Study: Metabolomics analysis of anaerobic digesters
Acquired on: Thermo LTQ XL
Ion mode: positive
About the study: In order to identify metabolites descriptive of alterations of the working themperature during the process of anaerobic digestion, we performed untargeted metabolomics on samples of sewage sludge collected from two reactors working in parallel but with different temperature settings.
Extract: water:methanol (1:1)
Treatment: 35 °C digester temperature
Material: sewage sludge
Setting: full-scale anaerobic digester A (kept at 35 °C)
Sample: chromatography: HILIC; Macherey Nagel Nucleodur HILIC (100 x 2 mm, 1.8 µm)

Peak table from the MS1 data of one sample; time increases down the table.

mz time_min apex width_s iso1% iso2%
608.836 9.33 1.1e4 18 - -
635.314 9.33 1.1e4 6 - -
297.991 9.34 2.7e4 13 - -
628.306 9.34 2.7e4 12 - -
606.292 9.34 2.0e4 4 - -
654.371 9.34 1.9e4 18 74 -
335.110 9.34 1.9e4 14 - -
359.228 9.34 1.6e4 45 - -
83.060 9.34 1.2e4 15 - -
199.180 9.34 9.4e3 13 - -
665.919 9.36 2.3e4 9 71 -
643.907 9.36 2.2e4 19 - -
112.895 9.36 2.2e4 30 - -
607.878 9.36 1.9e4 19 - -
158.984 9.36 1.1e4 21 - -
611.354 9.36 1.1e4 23 - -
182.081 9.37 6.0e4 11 18 -
664.836 9.37 1.9e4 14 - -
286.098 9.37 9.1e3 6 - -
170.128 9.39 9.6e4 29 9 -
629.390 9.39 2.3e4 19 69 -
639.854 9.39 2.0e4 24 72 -
179.035 9.39 1.2e4 18 - -
151.096 9.39 9.3e3 16 - -
665.420 9.40 3.6e4 14 - -
268.096 9.40 3.0e4 4 - -
286.120 9.40 2.6e4 17 - -
686.349 9.40 2.5e4 12 83 -
348.052 9.40 2.2e4 30 - -
678.360 9.40 1.1e4 6 - -
237.090 9.40 1.1e4 27 - -
286.100 9.40 9.4e3 9 - -
286.106 9.42 2.8e4 21 - -
207.159 9.42 8.9e3 5 - -
234.917 9.42 8.8e3 9 - -
165.109 9.43 6.3e4 5 - -
675.884 9.43 3.5e4 14 53 -
354.941 9.43 1.4e4 32 - -
60.349 9.43 9.3e3 56 - -
150.058 9.45 4.9e4 19 - -
379.136 9.45 3.1e4 13 - -
330.042 9.45 2.2e4 24 - -
222.005 9.45 2.0e4 61 - -
687.934 9.45 1.7e4 28 - -
363.162 9.45 1.5e4 16 - -
672.332 9.45 1.4e4 21 - -
105.042 9.45 1.3e4 5 - -
179.048 9.48 2.9e4 22 - -
286.107 9.48 2.7e4 7 - -
320.181 9.49 1.2e4 10 - -
370.295 9.49 1.1e4 36 - -
77.071 9.49 9.9e3 44 - -
165.109 9.51 6.6e4 4 - -
698.398 9.51 2.2e4 26 - -
98.975 9.51 1.4e4 14 - -
642.398 9.51 1.1e4 9 - -
196.952 9.52 9.6e4 57 - -
199.039 9.52 3.5e4 82 - -
278.955 9.52 3.1e4 37 - -
687.432 9.52 2.8e4 21 - -
164.113 9.52 2.7e4 11 - -
304.063 9.52 2.1e4 12 - -
266.157 9.52 1.7e4 6 - -
316.985 9.52 1.7e4 32 - -
96.921 9.52 1.6e4 28 - -
218.943 9.52 1.4e4 40 - -
158.985 9.52 1.2e4 40 - -
202.969 9.52 1.1e4 43 - -
701.493 9.52 8.8e3 15 - -
60.044 9.54 3.3e5 4 - -
138.938 9.54 3.1e4 29 - -
661.868 9.54 2.1e4 19 87 -
651.905 9.54 1.8e4 20 - -
289.113 9.54 1.6e4 24 - -
114.091 9.54 1.6e4 35 - -
324.992 9.54 1.1e4 15 - -
165.109 9.55 9.4e4 5 - -
268.097 9.55 4.8e4 4 - -
708.361 9.55 2.8e4 12 52 -
697.897 9.55 2.7e4 12 49 -
435.250 9.55 1.5e4 62 - -
334.073 9.55 1.3e4 14 - -
223.074 9.55 1.1e4 22 - -
246.144 9.55 1.0e4 11 - -
324.061 9.55 9.2e3 17 - -
398.002 9.57 1.2e4 19 - -
112.895 9.58 2.5e4 29 - -
146.093 9.58 1.3e4 15 - -
136.940 9.60 3.0e5 45 - -
140.001 9.60 2.0e5 26 - -
219.133 9.60 4.9e4 17 - -
651.404 9.60 2.1e4 20 - -
423.162 9.60 1.6e4 17 - -
407.188 9.60 1.3e4 12 - -
183.047 9.60 1.2e4 23 - -
158.996 9.61 1.1e5 48 - -
218.033 9.61 4.6e4 30 - -
287.036 9.61 3.8e4 18 - -
256.973 9.61 2.7e4 5 - -
478.974 9.61 2.6e4 9 - -
673.416 9.61 2.2e4 20 - -
260.044 9.61 2.1e4 37 - -
309.098 9.61 2.0e4 22 - -
212.086 9.61 1.9e4 38 - -
419.276 9.61 1.7e4 14 - -
485.951 9.61 1.7e4 10 - -
463.301 9.61 1.7e4 18 - -
722.386 9.61 1.7e4 9 - -
98.975 9.61 1.7e4 16 - -
241.049 9.61 1.4e4 53 - -
668.876 9.61 1.2e4 11 - -
524.306 9.61 9.1e3 12 - -
480.280 9.61 8.8e3 8 - -
325.073 9.62 5.0e4 16 - -
286.106 9.62 3.1e4 29 - -
730.876 9.62 1.6e4 17 - -
430.301 9.62 1.3e4 13 - -
694.848 9.62 1.3e4 12 - -
720.913 9.62 1.1e4 12 - -
709.445 9.64 1.8e4 25 132 -
467.188 9.64 1.1e4 18 - -
114.102 9.64 1.1e4 7 - -
145.108 9.65 3.3e4 8 - -
60.044 9.67 3.9e5 10 - -
81.987 9.67 5.4e4 55 - -
201.026 9.67 3.8e4 52 17 -
164.106 9.67 3.3e4 12 - -
719.911 9.67 2.6e4 13 69 -
294.929 9.67 2.5e4 36 - -
315.031 9.67 2.5e4 14 - -
384.082 9.67 2.4e4 37 - -
288.117 9.67 2.2e4 31 - -
683.882 9.67 1.8e4 26 - -
382.028 9.67 1.5e4 19 - -
262.981 9.67 1.4e4 43 - -
200.027 9.67 1.3e4 8 - -
120.966 9.68 1.6e5 55 - -
219.017 9.68 8.8e4 49 - -
730.375 9.68 2.2e4 18 - -
117.113 9.68 1.7e4 8 - -
204.015 9.68 1.4e4 53 - -
220.075 9.68 1.3e4 7 - -
500.626 9.68 1.1e4 7 - -
694.347 9.68 1.1e4 16 - -
451.214 9.68 1.1e4 10 - -
198.950 9.68 9.4e3 21 - -
180.978 9.70 5.3e4 58 - -
104.992 9.70 4.8e4 37 - -
240.999 9.70 2.7e4 41 - -
479.275 9.70 2.5e4 72 - -
274.176 9.70 2.0e4 11 - -
752.890 9.70 1.4e4 21 - -
324.075 9.70 1.1e4 9 - -
710.450 9.70 9.9e3 12 - -
673.919 9.70 9.7e3 32 - -
237.979 9.70 9.2e3 13 - -
308.095 9.71 2.7e5 34 - -
203.139 9.71 8.4e4 11 - -
101.071 9.71 7.3e4 19 - -
493.649 9.71 4.1e4 7 - -
493.985 9.71 1.4e4 26 - -
122.964 9.71 1.2e4 37 - -
222.152 9.71 9.7e3 13 - -
326.065 9.73 3.3e4 37 - -
338.967 9.73 1.4e4 14 - -
511.215 9.73 1.2e4 20 - -
180.987 9.73 1.0e4 12 - -
753.972 9.73 8.9e3 8 - -
165.109 9.74 1.1e5 12 - -
326.068 9.74 3.8e4 31 - -
741.924 9.74 2.0e4 20 87 -
286.127 9.74 1.3e4 16 - -
83.060 9.74 1.0e4 14 - -
158.012 9.76 3.5e4 62 - -
731.458 9.76 2.0e4 16 85 -
310.091 9.76 1.4e4 25 - -
74.096 9.77 1.2e5 48 - -
268.096 9.77 3.2e4 6 - -
752.387 9.77 1.8e4 20 - -
479.309 9.77 1.2e4 10 - -
65.019 9.77 9.7e3 7 - -
370.014 9.79 4.1e4 14 - -
309.099 9.79 2.1e4 13 - -
695.429 9.79 1.8e4 16 - -
507.327 9.79 1.4e4 27 - -
727.907 9.79 1.1e4 13 - -
60.044 9.80 3.6e5 3 - -
316.063 9.80 4.2e4 12 - -
349.084 9.80 4.0e4 16 - -
286.128 9.80 1.4e4 19 - -
345.170 9.80 1.3e4 27 - -
59.061 9.80 1.2e4 7 - -
269.101 9.80 1.0e4 10 - -
332.058 9.82 3.6e5 14 6 7
192.141 9.82 7.5e4 58 - -
325.073 9.82 5.3e4 15 - -
343.003 9.82 3.5e4 12 - -
705.896 9.82 1.8e4 12 - -
314.047 9.82 1.6e4 22 - -
774.903 9.82 9.9e3 9 - -
